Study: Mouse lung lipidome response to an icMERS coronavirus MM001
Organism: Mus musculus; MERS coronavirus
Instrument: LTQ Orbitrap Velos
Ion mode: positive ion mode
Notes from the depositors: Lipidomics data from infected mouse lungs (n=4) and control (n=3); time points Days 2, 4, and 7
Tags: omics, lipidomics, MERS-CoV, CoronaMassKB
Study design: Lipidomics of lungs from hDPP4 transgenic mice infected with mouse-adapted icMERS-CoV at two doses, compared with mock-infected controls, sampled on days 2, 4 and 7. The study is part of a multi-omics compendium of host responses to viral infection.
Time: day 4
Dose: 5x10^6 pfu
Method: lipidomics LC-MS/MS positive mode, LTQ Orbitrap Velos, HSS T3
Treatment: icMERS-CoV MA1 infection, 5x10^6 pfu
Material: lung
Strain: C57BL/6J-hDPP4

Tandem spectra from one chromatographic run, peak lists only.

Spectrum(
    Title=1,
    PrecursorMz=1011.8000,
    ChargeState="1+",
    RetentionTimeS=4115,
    mzs=np.array([428.4144, 557.7025, 700.6194, 821.4159, 900.0376, 924.2195, 937.8461, 950.4619, 951.7588, 952.8381, 954.1530, 968.1011, 976.3721, 979.8813, 982.0798, 993.2053, 994.1873, 995.0009]),
    intensities=np.array([6, 4, 4, 4, 7, 5, 4, 4, 22, 6, 11, 5, 12, 4, 4, 19, 100, 15])
)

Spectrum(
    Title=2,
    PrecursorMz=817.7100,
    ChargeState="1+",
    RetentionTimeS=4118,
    mzs=np.array([184.1058, 185.0805, 495.5841, 543.6417, 544.6125, 546.6498, 548.7507, 549.6639, 550.6504, 571.6594, 572.6259, 575.7712, 576.7205, 600.6401, 782.8562, 799.8718, 800.8507, 801.5151]),
    intensities=np.array([43, 6, 23, 5, 11, 7, 4, 48, 100, 3, 7, 4, 5, 5, 8, 16, 63, 4])
)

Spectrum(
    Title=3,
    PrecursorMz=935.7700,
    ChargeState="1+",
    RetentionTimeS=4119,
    mzs=np.array([552.7792, 603.6895, 604.7019, 608.7487, 616.5852, 617.6330, 618.7178, 633.6644, 634.6592, 651.6125, 653.7168, 875.7294, 879.8259, 899.9542, 900.9648, 917.0223, 917.9586, 918.8950]),
    intensities=np.array([39, 32, 54, 15, 12, 17, 17, 11, 20, 23, 13, 55, 16, 21, 39, 39, 100, 84])
)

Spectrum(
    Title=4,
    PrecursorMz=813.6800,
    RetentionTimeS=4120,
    mzs=np.array([184.0670, 628.7247, 755.8118, 795.8005, 796.7687]),
    intensities=np.array([100, 2, 4, 36, 3])
)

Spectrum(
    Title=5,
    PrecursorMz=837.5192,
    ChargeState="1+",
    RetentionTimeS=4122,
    mzs=np.array([340.1339, 462.9538, 464.4769, 652.7101, 654.8315, 777.8146, 778.7954, 779.5353, 780.7839, 781.7373, 818.9613, 819.8313, 820.6355]),
    intensities=np.array([19, 15, 2, 10, 3, 13, 100, 9, 7, 4, 6, 24, 29])
)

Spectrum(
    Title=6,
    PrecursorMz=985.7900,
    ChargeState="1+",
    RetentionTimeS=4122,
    mzs=np.array([106.9377, 109.1007, 137.0221, 146.9533, 166.0628, 184.0729, 185.0767, 272.8433, 289.6929, 381.3338, 390.1490, 497.5177, 651.0488, 686.1846, 709.4313, 727.6949, 736.7635, 775.4169]),
    intensities=np.array([3, 5, 3, 3, 3, 100, 8, 3, 3, 3, 3, 3, 3, 3, 3, 4, 3, 3])
)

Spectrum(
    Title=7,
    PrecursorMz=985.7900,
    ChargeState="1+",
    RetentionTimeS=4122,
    mzs=np.array([605.6957, 606.6830, 623.6265, 648.7776, 664.7380, 684.7623, 898.2694, 900.9369, 924.9883, 925.9856, 927.0966, 932.9288, 950.1118, 950.9674, 967.2830, 968.0624, 969.0344, 976.8132]),
    intensities=np.array([15, 20, 9, 8, 7, 15, 8, 11, 9, 27, 10, 8, 11, 15, 78, 100, 30, 8])
)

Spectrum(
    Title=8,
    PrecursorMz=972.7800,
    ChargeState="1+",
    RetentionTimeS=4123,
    mzs=np.array([623.6707, 624.6704, 625.7073, 626.6870, 627.6953, 645.6660, 648.6899, 649.6750, 650.6810, 651.6917, 652.6949, 653.7751, 669.6393, 671.6761, 691.5551, 693.6533, 955.0092, 955.9879]),
    intensities=np.array([8, 21, 35, 33, 16, 69, 18, 47, 50, 33, 17, 9, 100, 24, 14, 30, 50, 74])
)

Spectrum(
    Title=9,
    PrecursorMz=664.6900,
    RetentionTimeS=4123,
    mzs=np.array([95.0859, 109.1009, 111.1168, 123.1165, 309.2805, 311.2945, 439.2048, 440.2074, 495.2657, 496.2688, 551.3272, 552.3310, 607.3904, 608.3939, 618.6483, 646.6796, 647.5369]),
    intensities=np.array([2, 3, 3, 2, 2, 3, 3, 4, 25, 59, 26, 100, 5, 61, 3, 9, 2])
)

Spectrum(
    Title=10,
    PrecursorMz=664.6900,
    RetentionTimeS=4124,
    mzs=np.array([551.4319, 552.4322, 606.8796, 607.6490, 608.5333, 611.7791, 629.7813, 646.7928, 647.8043]),
    intensities=np.array([4, 12, 2, 11, 100, 4, 31, 15, 22])
)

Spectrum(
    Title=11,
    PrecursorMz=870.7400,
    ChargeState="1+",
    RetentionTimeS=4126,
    mzs=np.array([184.1270, 547.6548, 548.6796, 549.6355, 571.6418, 572.6481, 573.6632, 574.6224, 575.6615, 576.6808, 577.6898, 597.6512, 598.6725, 599.6610, 601.6899, 835.9263, 853.0917, 853.9304]),
    intensities=np.array([4, 8, 19, 18, 5, 5, 10, 7, 11, 8, 8, 7, 6, 9, 10, 8, 9, 100])
)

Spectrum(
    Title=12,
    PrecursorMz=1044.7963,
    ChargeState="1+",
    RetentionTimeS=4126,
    mzs=np.array([311.2847, 385.3158, 389.3591, 671.6041, 695.6432, 697.6566, 699.6541, 700.3831, 701.6650, 723.7272, 1009.8771, 1027.9114]),
    intensities=np.array([2, 3, 3, 2, 10, 8, 100, 4, 6, 5, 2, 34])
)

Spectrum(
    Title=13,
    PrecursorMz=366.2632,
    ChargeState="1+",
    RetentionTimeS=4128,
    mzs=np.array([179.0510, 212.2255, 219.2517, 240.2905, 253.3085, 254.1600, 255.0640, 268.3305, 279.1766, 282.3202, 291.2878, 306.3331, 309.2078, 321.2508, 324.3323, 330.3319, 348.3427, 349.3830]),
    intensities=np.array([8, 10, 6, 7, 6, 10, 12, 27, 9, 8, 9, 17, 11, 6, 10, 7, 100, 66])
)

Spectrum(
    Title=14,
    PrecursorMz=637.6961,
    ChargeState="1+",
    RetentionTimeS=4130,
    mzs=np.array([259.3245, 544.6857, 550.7472, 552.6586, 562.7158, 567.8226, 571.7026, 573.8327, 577.5320, 581.2767, 591.2704, 591.8824, 601.7701, 602.7809, 605.9572, 619.6475, 620.7567, 629.2977]),
    intensities=np.array([8, 9, 9, 5, 11, 4, 11, 7, 5, 7, 8, 88, 4, 19, 14, 83, 100, 7])
)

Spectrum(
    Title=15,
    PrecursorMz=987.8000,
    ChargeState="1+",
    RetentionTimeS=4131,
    mzs=np.array([599.5934, 623.7810, 685.6127, 857.0194, 869.9518, 925.3970, 927.3596, 928.0187, 929.1191, 930.0437, 952.0107, 953.0687, 955.1458, 956.0454, 969.0634, 970.0645, 971.1179, 978.5670]),
    intensities=np.array([37, 11, 7, 10, 9, 10, 26, 45, 13, 10, 32, 47, 9, 13, 75, 100, 43, 8])
)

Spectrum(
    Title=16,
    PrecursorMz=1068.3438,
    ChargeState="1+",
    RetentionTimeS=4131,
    mzs=np.array([149.0446, 167.0551, 207.0319, 209.0114, 221.0838, 222.0840, 225.0423, 226.0422, 239.0943, 240.0951, 281.0508, 282.0521, 295.1033, 296.1049, 299.0612, 300.0608, 355.0688, 369.1192]),
    intensities=np.array([60, 13, 6, 7, 100, 21, 93, 16, 45, 7, 35, 9, 19, 7, 36, 11, 12, 6])
)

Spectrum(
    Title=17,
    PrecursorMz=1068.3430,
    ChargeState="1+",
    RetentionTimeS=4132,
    mzs=np.array([149.0447, 167.0553, 207.0316, 209.0117, 221.0839, 225.0424, 227.0209, 239.0944, 281.0509, 285.0094, 295.1028, 299.0611, 313.1152, 355.0698, 359.0257, 369.1217, 603.5294, 604.5403]),
    intensities=np.array([50, 12, 7, 5, 100, 85, 4, 50, 35, 5, 18, 37, 3, 14, 3, 9, 4, 4])
)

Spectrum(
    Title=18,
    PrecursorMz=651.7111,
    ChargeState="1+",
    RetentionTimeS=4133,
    mzs=np.array([295.3484, 296.3299, 339.1464, 364.4291, 365.4301, 383.4402, 535.3232, 577.6562, 591.7068, 593.4119, 595.7136, 601.8039, 615.7496, 616.8160, 633.1715, 633.8163, 634.7571, 635.6908]),
    intensities=np.array([13, 9, 11, 9, 10, 6, 6, 8, 9, 15, 11, 6, 6, 9, 14, 100, 80, 9])
)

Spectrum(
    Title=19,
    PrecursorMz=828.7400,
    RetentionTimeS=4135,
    mzs=np.array([184.0706, 311.2870, 518.5774, 545.5847, 546.5601, 548.6732, 573.5752, 574.5708, 575.4601, 576.4911, 600.6849, 687.7202, 768.7996, 769.7054, 770.8829, 792.8562, 810.9087, 811.7825]),
    intensities=np.array([44, 5, 7, 6, 15, 10, 31, 72, 10, 12, 7, 12, 7, 10, 11, 8, 100, 16])
)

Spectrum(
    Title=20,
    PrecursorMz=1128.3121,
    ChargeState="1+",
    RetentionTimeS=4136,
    mzs=np.array([267.0765, 281.1538, 282.1541, 325.1158, 341.1948, 342.1329, 355.1789, 356.1525, 429.2153, 430.2317, 503.3169, 504.2098, 578.1417, 651.6155, 652.3584, 1096.3269, 1111.3982, 1112.4955]),
    intensities=np.array([13, 44, 15, 6, 49, 21, 86, 29, 100, 61, 22, 27, 6, 7, 6, 9, 44, 40])
)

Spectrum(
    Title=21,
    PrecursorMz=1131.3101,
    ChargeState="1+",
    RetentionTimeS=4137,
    mzs=np.array([267.0710, 281.0732, 341.1565, 343.1526, 355.1584, 356.1090, 357.1716, 429.1626, 430.2126, 431.1873, 432.1380, 552.8752, 553.8093, 578.6891, 579.7458, 1098.2590, 1113.0508, 1114.3082]),
    intensities=np.array([28, 27, 24, 32, 68, 90, 81, 80, 65, 100, 45, 54, 41, 56, 46, 25, 40, 81])
)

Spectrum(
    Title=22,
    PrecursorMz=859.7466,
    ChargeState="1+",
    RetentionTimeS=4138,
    mzs=np.array([184.0734, 287.2418, 311.3632, 505.5340, 523.6330, 531.6497, 541.6913, 549.5249, 567.5603, 573.7449, 577.7072, 587.7629, 605.6998, 785.8654, 799.7623, 823.8608, 841.8047, 842.8851]),
    intensities=np.array([17, 8, 11, 15, 20, 22, 9, 48, 8, 8, 10, 10, 10, 15, 15, 12, 100, 61])
)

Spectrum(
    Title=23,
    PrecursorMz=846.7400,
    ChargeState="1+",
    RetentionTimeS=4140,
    mzs=np.array([545.5728, 546.6056, 547.6075, 548.6169, 549.6108, 573.6321, 574.6237, 575.6000, 577.6848, 599.6393, 600.6284, 601.6558, 602.6380, 603.6278, 811.8726, 829.8003, 830.6379]),
    intensities=np.array([2, 6, 13, 23, 26, 10, 35, 44, 2, 3, 9, 16, 5, 8, 9, 100, 2])
)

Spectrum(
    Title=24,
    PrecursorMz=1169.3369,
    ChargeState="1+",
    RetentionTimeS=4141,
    mzs=np.array([515.5840, 542.6836, 543.5889, 562.5500, 563.8976, 566.6023, 568.4795, 585.6382, 586.8289, 588.6223, 613.6720, 702.8571, 1106.3260, 1110.1367, 1110.9684, 1126.5033, 1152.2615, 1153.1322]),
    intensities=np.array([23, 18, 59, 30, 21, 17, 26, 19, 15, 21, 22, 16, 27, 53, 28, 23, 100, 85])
)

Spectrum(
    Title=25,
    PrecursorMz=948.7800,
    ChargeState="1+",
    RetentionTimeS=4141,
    mzs=np.array([600.6511, 601.6318, 602.6426, 603.6377, 621.6906, 624.6371, 625.6306, 626.6366, 627.6541, 628.6667, 645.6172, 647.6285, 650.6973, 651.6240, 667.5988, 669.5474, 930.8823, 931.9086]),
    intensities=np.array([14, 20, 22, 12, 12, 20, 43, 57, 40, 18, 70, 19, 12, 11, 14, 21, 32, 100])
)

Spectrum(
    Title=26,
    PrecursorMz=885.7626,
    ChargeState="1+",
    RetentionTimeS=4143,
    mzs=np.array([337.3609, 505.6053, 531.5570, 549.6345, 567.6550, 575.4912, 588.6168, 599.7576, 600.5311, 601.6686, 603.6394, 605.6597, 811.8915, 825.8894, 850.1044, 851.2477, 867.9368, 868.8605]),
    intensities=np.array([5, 3, 11, 15, 5, 4, 5, 5, 4, 5, 4, 6, 4, 6, 11, 3, 100, 32])
)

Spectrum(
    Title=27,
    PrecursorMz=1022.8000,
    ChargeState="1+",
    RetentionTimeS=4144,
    mzs=np.array([389.4175, 390.4419, 672.7153, 673.7102, 674.7452, 675.7189, 676.7472, 677.7057, 678.6951, 679.7577, 699.7170, 700.7193, 701.7171, 702.8822, 703.7767, 987.9780, 1005.2218, 1005.9698]),
    intensities=np.array([7, 8, 12, 14, 8, 22, 58, 57, 4, 3, 16, 57, 65, 4, 5, 5, 9, 100])
)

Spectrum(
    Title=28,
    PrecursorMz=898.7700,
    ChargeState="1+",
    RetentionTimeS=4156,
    mzs=np.array([599.6938, 600.6858, 601.6810, 863.9712, 881.2283, 881.9609]),
    intensities=np.array([10, 25, 27, 4, 12, 100])
)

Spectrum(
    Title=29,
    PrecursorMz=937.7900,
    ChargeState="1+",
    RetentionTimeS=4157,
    mzs=np.array([313.3658, 460.4820, 597.8525, 605.7963, 606.7052, 609.6139, 614.6864, 633.7235, 636.7394, 639.5922, 655.6528, 826.0463, 877.8638, 880.1104, 919.1118, 920.0471, 920.8330, 929.3934]),
    intensities=np.array([9, 24, 9, 11, 10, 11, 8, 8, 8, 15, 9, 9, 44, 8, 39, 100, 34, 9])
)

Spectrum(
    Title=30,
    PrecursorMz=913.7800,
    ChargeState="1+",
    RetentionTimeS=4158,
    mzs=np.array([551.6454, 573.6125, 575.6752, 599.6899, 601.7960, 615.7539, 633.5870, 657.6357, 836.6664, 853.7997, 854.8679, 855.9899, 866.8297, 870.1559, 878.1600, 895.0184, 896.0203, 896.8773]),
    intensities=np.array([5, 5, 6, 4, 6, 6, 5, 5, 5, 41, 6, 17, 5, 5, 10, 20, 100, 47])
)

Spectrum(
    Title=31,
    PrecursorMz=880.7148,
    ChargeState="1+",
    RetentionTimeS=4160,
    mzs=np.array([523.6037, 525.6334, 543.6030, 597.6403, 598.6486, 599.6589, 600.6274, 601.6069, 615.6418, 753.8109, 767.7852, 768.7699, 781.7781, 782.8322, 795.8096, 796.8907, 861.9030, 862.8888]),
    intensities=np.array([9, 9, 7, 61, 42, 100, 62, 8, 6, 6, 9, 10, 11, 11, 7, 7, 47, 51])
)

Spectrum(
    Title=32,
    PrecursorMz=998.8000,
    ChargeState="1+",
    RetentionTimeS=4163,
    mzs=np.array([648.7256, 649.6399, 650.6801, 651.6509, 652.6784, 653.6376, 654.6938, 655.6158, 675.6503, 676.6788, 677.6378, 698.6343, 699.7321, 700.7333, 701.6727, 963.9167, 981.8882, 982.6958]),
    intensities=np.array([7, 10, 10, 28, 58, 56, 5, 4, 10, 32, 36, 5, 8, 5, 6, 7, 100, 4])
)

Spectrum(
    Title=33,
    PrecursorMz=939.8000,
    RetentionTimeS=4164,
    mzs=np.array([391.2781, 599.6475, 603.7487, 641.5552, 657.7842, 683.6995, 825.9230, 827.9796, 879.9479, 880.8622, 881.9980, 893.9910, 903.9508, 904.8641, 907.9758, 921.2054, 922.1639, 923.0479]),
    intensities=np.array([9, 14, 5, 7, 5, 6, 5, 12, 65, 8, 15, 5, 8, 7, 6, 28, 100, 31])
)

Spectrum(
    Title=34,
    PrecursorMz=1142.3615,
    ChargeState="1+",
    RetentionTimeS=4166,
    mzs=np.array([249.0473, 281.1008, 282.2229, 295.1407, 296.1031, 369.2162, 370.2036, 443.3475, 502.5176, 508.7341, 516.5889, 560.7056, 591.0867, 831.6750, 1084.1085, 1107.3475, 1125.3118, 1126.3558]),
    intensities=np.array([6, 31, 17, 49, 25, 100, 57, 9, 5, 8, 9, 6, 7, 6, 6, 6, 26, 13])
)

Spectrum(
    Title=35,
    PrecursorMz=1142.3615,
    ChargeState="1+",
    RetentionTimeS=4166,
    mzs=np.array([221.1627, 249.1451, 265.1714, 281.2181, 295.2583, 355.2746, 369.1938, 443.2703, 501.5543, 517.2922, 558.5493, 665.4276, 666.0721, 876.2977, 1002.3711, 1106.7117, 1124.5216, 1125.5000]),
    intensities=np.array([4, 4, 4, 35, 58, 6, 100, 5, 10, 5, 6, 7, 6, 5, 4, 5, 22, 22])
)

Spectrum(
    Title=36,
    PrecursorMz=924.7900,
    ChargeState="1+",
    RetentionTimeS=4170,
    mzs=np.array([575.7180, 576.6281, 577.6573, 578.6243, 579.6206, 597.5767, 599.5713, 600.6628, 601.6147, 625.6493, 626.6581, 627.6339, 645.6462, 650.7136, 669.6846, 889.9629, 907.1058, 907.9177]),
    intensities=np.array([4, 9, 18, 23, 12, 5, 3, 6, 7, 5, 14, 15, 3, 3, 4, 6, 10, 100])
)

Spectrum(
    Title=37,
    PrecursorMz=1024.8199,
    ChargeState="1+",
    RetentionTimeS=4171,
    mzs=np.array([561.6859, 674.7683, 675.6641, 676.7739, 677.7058, 678.6812, 679.6727, 680.7160, 700.7632, 701.6876, 702.6987, 703.6797, 704.6453, 705.6676, 990.0465, 1006.4254, 1007.1471, 1007.9935]),
    intensities=np.array([4, 13, 13, 11, 23, 42, 46, 4, 7, 14, 25, 31, 5, 6, 7, 4, 9, 100])
)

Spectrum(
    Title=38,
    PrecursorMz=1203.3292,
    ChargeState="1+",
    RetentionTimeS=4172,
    mzs=np.array([281.1024, 282.0927, 283.0700, 341.0405, 342.0931, 343.1033, 355.1296, 356.1279, 357.1818, 429.2048, 430.2425, 431.1869, 503.2653, 504.1813, 505.2238, 1170.4065, 1186.5887, 1187.5565]),
    intensities=np.array([49, 23, 16, 43, 16, 13, 100, 27, 28, 92, 47, 36, 40, 20, 18, 18, 16, 30])
)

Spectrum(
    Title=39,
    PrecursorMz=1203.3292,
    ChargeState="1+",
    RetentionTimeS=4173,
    mzs=np.array([249.0018, 281.1833, 296.0365, 325.0976, 327.1093, 341.0880, 342.1368, 355.1711, 356.0915, 415.2744, 429.1483, 430.2839, 503.2526, 504.2714, 1170.3624, 1185.2545, 1186.3958, 1203.3296]),
    intensities=np.array([9, 47, 9, 9, 9, 84, 15, 88, 35, 12, 100, 63, 59, 29, 13, 34, 48, 23])
)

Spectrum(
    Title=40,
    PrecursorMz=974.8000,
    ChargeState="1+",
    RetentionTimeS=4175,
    mzs=np.array([623.6769, 624.6307, 625.6546, 626.6823, 627.6558, 628.7629, 650.7335, 651.7123, 652.6904, 653.6742, 654.7042, 675.6661, 676.6823, 677.6899, 938.9653, 940.0032, 956.9540, 957.9242]),
    intensities=np.array([6, 14, 10, 9, 8, 8, 6, 29, 78, 53, 9, 7, 15, 8, 6, 6, 77, 100])
)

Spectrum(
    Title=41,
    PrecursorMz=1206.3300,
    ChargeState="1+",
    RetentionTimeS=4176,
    mzs=np.array([281.1273, 282.2233, 341.0051, 342.1331, 343.0261, 355.1732, 356.1290, 357.2741, 429.2462, 430.2253, 431.2004, 432.1210, 504.3959, 505.1816, 507.2969, 1173.3813, 1188.5182, 1189.4504]),
    intensities=np.array([63, 65, 42, 32, 48, 100, 55, 41, 72, 54, 85, 26, 44, 49, 31, 26, 70, 86])
)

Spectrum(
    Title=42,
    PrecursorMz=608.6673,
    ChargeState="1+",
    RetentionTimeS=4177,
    mzs=np.array([552.5963, 590.8755, 591.8711]),
    intensities=np.array([58, 100, 94])
)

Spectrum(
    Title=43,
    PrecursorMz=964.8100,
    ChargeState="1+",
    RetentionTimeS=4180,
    mzs=np.array([605.7438, 625.8730, 640.7424, 641.7855, 646.7439, 647.7708, 659.7282, 661.1846, 682.6896, 708.7367, 889.0963, 905.3043, 906.3336, 907.1234, 929.9214, 946.0536, 947.0898, 948.0858]),
    intensities=np.array([21, 12, 15, 16, 15, 36, 10, 13, 11, 11, 10, 34, 17, 12, 38, 25, 100, 80])
)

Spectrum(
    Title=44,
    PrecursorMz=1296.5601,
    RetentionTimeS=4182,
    mzs=np.array([651.8090, 668.6045, 669.6749, 670.5712, 674.0771, 685.7074, 686.4868, 688.6323, 690.6783, 697.8392, 749.0325, 920.0375, 1041.1781, 1148.3282, 1261.6261, 1267.3224, 1278.3695, 1279.2800]),
    intensities=np.array([32, 33, 80, 47, 25, 30, 24, 22, 30, 29, 30, 27, 27, 24, 24, 40, 100, 65])
)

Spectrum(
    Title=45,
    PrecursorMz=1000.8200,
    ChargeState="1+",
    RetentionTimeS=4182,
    mzs=np.array([649.6748, 650.6656, 651.6699, 652.6680, 653.6655, 654.6215, 655.6569, 677.6813, 678.6768, 679.7190, 681.7117, 700.6862, 701.7059, 702.6639, 703.6626, 965.9418, 982.9741, 983.9484]),
    intensities=np.array([3, 10, 15, 17, 20, 4, 4, 4, 9, 8, 3, 4, 7, 8, 8, 6, 6, 100])
)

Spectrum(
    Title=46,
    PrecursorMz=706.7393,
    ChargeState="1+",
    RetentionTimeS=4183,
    mzs=np.array([167.1734, 184.1366, 632.8013, 653.8395, 671.8043, 672.6833, 688.8560, 689.8093]),
    intensities=np.array([2, 6, 3, 13, 100, 2, 13, 45])
)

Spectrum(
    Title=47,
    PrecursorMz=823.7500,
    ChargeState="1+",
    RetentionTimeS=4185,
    mzs=np.array([522.6288, 523.6281, 524.6295, 525.6334, 526.6309, 547.6335, 548.6599, 549.6254, 550.6337, 551.6183, 552.6272, 575.6611, 576.6880, 577.6498, 578.6693, 579.6628, 606.6447, 806.9152]),
    intensities=np.array([15, 36, 55, 71, 48, 9, 44, 94, 100, 51, 42, 8, 44, 88, 88, 8, 8, 43])
)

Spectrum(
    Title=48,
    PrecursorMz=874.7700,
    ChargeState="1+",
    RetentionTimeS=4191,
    mzs=np.array([573.6830, 574.6650, 575.6523, 576.6478, 577.6614, 601.7055, 602.6909, 603.6605, 839.9052, 857.8611, 858.5598]),
    intensities=np.array([13, 41, 52, 28, 32, 13, 43, 51, 11, 100, 4])
)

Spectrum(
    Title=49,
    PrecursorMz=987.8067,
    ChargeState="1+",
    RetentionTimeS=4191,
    mzs=np.array([575.7222, 624.7001, 638.6558, 639.7770, 640.6464, 641.6989, 642.7411, 652.7182, 664.7582, 683.4613, 699.7904, 911.8181, 927.1097, 943.3510, 952.9908, 969.3621, 970.1918, 970.9454]),
    intensities=np.array([10, 9, 11, 14, 17, 22, 12, 9, 9, 13, 8, 9, 7, 8, 9, 36, 72, 100])
)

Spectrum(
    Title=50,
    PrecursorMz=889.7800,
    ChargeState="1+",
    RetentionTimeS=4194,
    mzs=np.array([340.3987, 532.5967, 533.6686, 549.6636, 550.7143, 551.7396, 553.7323, 559.6140, 575.6296, 606.7217, 607.7107, 609.8424, 829.9900, 834.0643, 854.9832, 871.1052, 871.9170, 872.8656]),
    intensities=np.array([20, 20, 26, 15, 29, 49, 21, 15, 15, 16, 22, 17, 20, 13, 18, 22, 100, 51])
)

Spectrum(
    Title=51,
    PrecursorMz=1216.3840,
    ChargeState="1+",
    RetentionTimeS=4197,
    mzs=np.array([281.1755, 282.0303, 295.2736, 296.3207, 369.0920, 370.3410, 566.5317, 580.6093, 609.8571, 636.8989, 656.8159, 851.9067, 1104.1954, 1112.5807, 1119.3447, 1181.3805, 1199.3466, 1200.4233]),
    intensities=np.array([56, 13, 82, 49, 100, 52, 17, 13, 17, 11, 14, 12, 11, 11, 11, 10, 23, 25])
)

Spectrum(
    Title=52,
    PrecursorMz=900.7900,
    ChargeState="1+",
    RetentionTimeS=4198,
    mzs=np.array([577.6498, 578.6839, 599.6852, 600.6844, 601.6785, 602.6575, 603.6383, 604.6606, 864.8893, 865.9175, 882.3312, 883.0930, 883.9042, 884.6344]),
    intensities=np.array([2, 3, 9, 28, 34, 35, 28, 2, 2, 6, 3, 51, 100, 4])
)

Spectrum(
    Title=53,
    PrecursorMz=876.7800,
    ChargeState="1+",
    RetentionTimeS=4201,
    mzs=np.array([574.7185, 575.6412, 576.6437, 577.6858, 578.6816, 579.7368, 580.6832, 597.6691, 600.6648, 601.7021, 602.6836, 603.6729, 604.7039, 605.6604, 621.7587, 841.9396, 859.1730, 859.9679]),
    intensities=np.array([3, 10, 17, 25, 25, 14, 2, 6, 3, 12, 18, 19, 10, 7, 4, 7, 6, 100])
)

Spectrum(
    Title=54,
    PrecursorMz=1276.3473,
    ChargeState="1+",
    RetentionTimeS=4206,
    mzs=np.array([267.1271, 281.1725, 282.1894, 325.0655, 327.0597, 341.0908, 342.1091, 355.1886, 356.1492, 429.2382, 430.2874, 503.2087, 504.2687, 577.2076, 669.7842, 1243.8009, 1244.5187, 1260.2632]),
    intensities=np.array([9, 27, 12, 6, 6, 31, 19, 98, 30, 100, 44, 46, 18, 5, 7, 7, 5, 37])
)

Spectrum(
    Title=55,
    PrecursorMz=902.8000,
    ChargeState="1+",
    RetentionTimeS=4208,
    mzs=np.array([600.6898, 601.6929, 602.6598, 603.6772, 604.6862, 605.6918, 621.6233, 623.6654, 645.6542, 646.5956, 867.9462, 885.0649, 885.9486, 886.6692]),
    intensities=np.array([5, 13, 24, 27, 25, 13, 4, 7, 3, 3, 5, 5, 100, 3])
)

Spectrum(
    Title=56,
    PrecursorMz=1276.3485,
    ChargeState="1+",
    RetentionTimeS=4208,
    mzs=np.array([267.0959, 281.1261, 295.1224, 325.1250, 341.0593, 355.0595, 359.2146, 415.1130, 429.0862, 503.1430, 577.2250, 625.5131, 652.7489, 669.7551, 1218.3755, 1243.7808, 1258.5646, 1259.4044]),
    intensities=np.array([8, 34, 4, 5, 23, 100, 3, 7, 76, 48, 6, 3, 4, 6, 6, 6, 12, 15])
)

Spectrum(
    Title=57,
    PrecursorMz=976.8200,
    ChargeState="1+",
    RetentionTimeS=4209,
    mzs=np.array([602.6694, 603.6647, 626.7001, 627.6718, 628.6949, 629.6967, 630.7139, 651.7271, 652.6954, 653.7681, 654.6626, 655.6825, 676.6885, 677.7661, 678.7073, 679.7156, 958.9697, 959.9672]),
    intensities=np.array([11, 7, 8, 10, 11, 12, 7, 7, 12, 13, 12, 7, 13, 12, 9, 8, 59, 100])
)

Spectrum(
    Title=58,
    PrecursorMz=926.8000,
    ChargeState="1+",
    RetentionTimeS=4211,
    mzs=np.array([578.7485, 579.6820, 580.6918, 581.6788, 599.6218, 600.6418, 601.6791, 602.6877, 603.7490, 605.7467, 625.6857, 626.6910, 627.7073, 628.7010, 629.6812, 891.8711, 908.9443, 909.9637]),
    intensities=np.array([5, 10, 11, 5, 2, 5, 7, 5, 4, 2, 3, 7, 10, 10, 11, 5, 9, 100])
)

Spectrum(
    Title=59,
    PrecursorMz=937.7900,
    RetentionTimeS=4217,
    mzs=np.array([589.7183, 590.6342, 603.7464, 604.7238, 615.6827, 616.6573, 623.6411, 624.6851, 637.6336, 638.6276, 639.7298, 640.7056, 649.7104, 650.7798, 652.7281, 902.9429, 919.9075, 920.9447]),
    intensities=np.array([6, 11, 4, 4, 22, 42, 5, 6, 5, 11, 5, 8, 3, 9, 4, 5, 14, 100])
)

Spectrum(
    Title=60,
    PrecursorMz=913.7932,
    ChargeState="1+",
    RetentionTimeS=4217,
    mzs=np.array([95.0852, 97.1014, 98.0279, 109.1007, 119.0847, 121.1007, 123.1155, 133.1006, 185.7794, 311.2351, 328.3901, 402.4677, 473.0560, 557.4764, 575.4844, 591.5287, 592.5255, 616.5369]),
    intensities=np.array([100, 46, 37, 91, 47, 52, 55, 37, 41, 56, 34, 34, 37, 47, 42, 83, 35, 35])
)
